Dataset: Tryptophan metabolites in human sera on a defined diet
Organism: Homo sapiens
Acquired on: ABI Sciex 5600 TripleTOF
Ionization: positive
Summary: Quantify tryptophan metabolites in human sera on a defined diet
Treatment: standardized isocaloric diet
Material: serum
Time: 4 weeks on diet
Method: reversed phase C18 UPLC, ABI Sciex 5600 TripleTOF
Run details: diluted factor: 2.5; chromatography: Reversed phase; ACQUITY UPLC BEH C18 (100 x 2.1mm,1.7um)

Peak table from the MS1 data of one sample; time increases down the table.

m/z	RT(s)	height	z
206.111	653	1.3e2	-
163.128	653	1.3e2	-
342.818	653	1.1e2	-
223.121	656	7.4e2	-
335.165	656	5.5e2	-
267.187	656	3.2e2	-
324.218	656	2.8e2	-
265.171	656	2.2e2	-
195.158	656	1.2e2	-
124.976	658	6.5e2	-
415.284	658	6.4e2	-
317.186	658	2.8e2	-
97.962	658	1.7e2	-
117.970	658	1.5e2	-
366.268	660	6.8e2	-
89.947	660	5.4e2	-
126.975	660	4.2e2	-
329.234	660	4.1e2	-
373.266	660	3.7e2	-
237.135	660	2.7e2	-
395.217	660	1.9e2	-
227.154	660	1.9e2	-
157.100	660	1.4e2	-
129.080	660	1.2e2	-
161.028	660	8.3e1	-
455.282	662	6.7e2	-
397.270	662	3.8e2	-
351.224	662	2.8e2	-
141.003	662	1.6e2	-
337.204	662	1.3e2	-
213.133	662	1.3e2	-
258.127	662	1.3e2	-
144.114	662	1.2e2	-
199.154	665	7.2e2	-
355.305	665	6.8e2	-
228.221	665	6.2e2	-
351.270	665	1.8e2	-
135.129	665	1.3e2	-
404.285	669	3.3e2	-
185.136	669	2.5e2	-
279.263	669	2.2e2	-
351.346	669	1.7e2	-
210.136	669	9.3e1	-
311.183	674	6.4e2	-
332.318	674	5.5e2	-
313.180	674	3.1e2	-
326.270	674	2.9e2	-
305.195	674	2.3e2	-
301.180	674	2.1e2	-
393.343	674	1.5e2	-
331.305	674	1.0e2	-
213.171	676	6.6e2	-
235.158	676	6.4e2	-
229.117	676	4.9e2	-
336.172	676	4.6e2	-
308.257	676	3.7e2	-
145.944	676	3.4e2	-
173.096	676	2.7e2	-
426.306	676	2.6e2	-
413.266	676	2.5e2	-
314.238	676	2.4e2	-
249.214	676	2.3e2	-
430.346	676	2.2e2	-
190.953	676	2.2e2	-
117.970	676	1.8e2	-
373.144	676	1.6e2	-
94.972	676	1.6e2	-
187.116	676	1.6e2	-
199.116	676	1.6e2	-
167.124	676	1.6e2	-
208.967	676	1.5e2	-
266.201	676	1.5e2	-
263.193	676	1.4e2	-
103.964	676	1.4e2	-
365.239	676	1.4e2	-
261.159	676	1.3e2	-
163.128	676	1.3e2	-
171.096	676	1.2e2	-
314.306	676	1.2e2	-
129.065	676	1.1e2	-
219.163	676	1.1e2	-
123.109	676	1.0e2	-
353.235	679	7.8e2	-
161.148	679	2.0e2	-
245.106	679	1.3e2	-
153.106	679	1.2e2	-
70.996	679	1.1e2	-
56.968	679	1.0e2	-
61.011	679	9.2e1	-
94.072	679	9.1e1	-
172.995	679	9.0e1	-
125.974	679	7.8e1	-
366.269	683	6.4e2	-
343.251	683	5.1e2	-
117.945	683	5.0e2	-
309.203	683	4.9e2	-
269.205	683	3.1e2	-
55.012	683	2.8e2	-
128.963	683	2.4e2	-
384.344	683	2.2e2	-
130.062	683	2.2e2	-
275.155	683	2.0e2	-
135.092	683	2.0e2	-
79.027	683	1.6e2	-
330.240	683	1.6e2	-
359.334	683	1.2e2	-
363.120	683	1.0e2	-
342.139	683	8.2e1	-
56.015	683	7.8e1	-
217.128	685	8.1e2	-
124.976	685	7.8e2	-
149.037	685	5.0e2	-
235.195	685	4.7e2	-
114.101	685	4.5e2	-
291.191	685	3.9e2	-
279.126	685	3.8e2	-
315.214	685	3.6e2	-
100.964	685	3.6e2	-
205.108	685	3.5e2	-
107.094	685	3.4e2	-
364.252	685	3.4e2	-
209.138	685	3.3e2	-
138.992	685	3.3e2	-
99.976	685	3.2e2	-
136.074	685	3.1e2	-
118.097	685	3.0e2	-
150.143	685	2.8e2	-
165.108	685	2.6e2	-
392.334	685	2.5e2	-
269.164	685	2.5e2	-
355.114	685	2.4e2	-
155.122	685	2.2e2	-
207.197	685	2.0e2	-
381.325	685	2.0e2	-
149.108	685	1.9e2	-
123.066	685	1.7e2	-
91.061	685	1.6e2	-
395.377	685	1.5e2	-
381.236	685	1.5e2	-
84.051	685	1.4e2	-
367.218	685	9.7e1	-
111.090	685	8.0e1	-
236.190	688	7.7e2	-
98.969	688	6.8e2	-
409.234	688	4.3e2	-
56.052	688	3.3e2	-
186.976	688	2.9e2	-
241.206	688	1.9e2	-
384.282	688	1.7e2	-
336.168	688	1.5e2	-
325.241	688	1.3e2	-
147.129	688	8.2e1	-
115.974	690	6.8e2	-
327.116	690	5.7e2	-
97.961	690	4.7e2	-
367.272	690	4.6e2	-
114.981	690	4.5e2	-
109.109	690	4.4e2	-
125.106	690	4.1e2	-
84.002	690	3.6e2	-
287.217	690	3.6e2	-
139.124	690	3.4e2	-
90.514	690	3.0e2	-
72.942	690	2.3e2	-
267.188	692	1.9e2	-
442.266	695	8.3e2	-
433.331	695	3.7e2	1
390.306	695	3.7e2	-
432.365	695	3.2e2	-
279.265	695	2.7e2	-
473.332	695	2.5e2	-
455.320	695	2.4e2	-
292.261	695	2.3e2	-
477.361	695	2.1e2	-
85.001	695	8.9e1	-
188.074	697	1.3e2	-
210.113	697	8.6e1	-
375.307	699	5.7e2	-
323.221	699	5.3e2	-
431.312	699	5.0e2	-
312.287	699	3.2e2	-
401.302	699	2.6e2	-
436.307	699	1.6e2	-
129.080	699	8.9e1	-
175.166	702	4.2e2	-
402.302	702	1.6e2	-
269.169	702	1.6e2	-
193.178	704	7.5e2	-
212.194	704	2.8e2	-
143.971	704	1.1e2	-
143.120	704	5.6e1	-
335.223	706	6.5e2	-
252.223	706	6.3e2	-
237.174	706	4.3e2	-
349.231	706	2.7e2	-
410.276	706	2.4e2	-
323.185	706	2.3e2	-
136.125	706	2.1e2	-
351.347	706	1.7e2	-
301.250	706	1.5e2	-
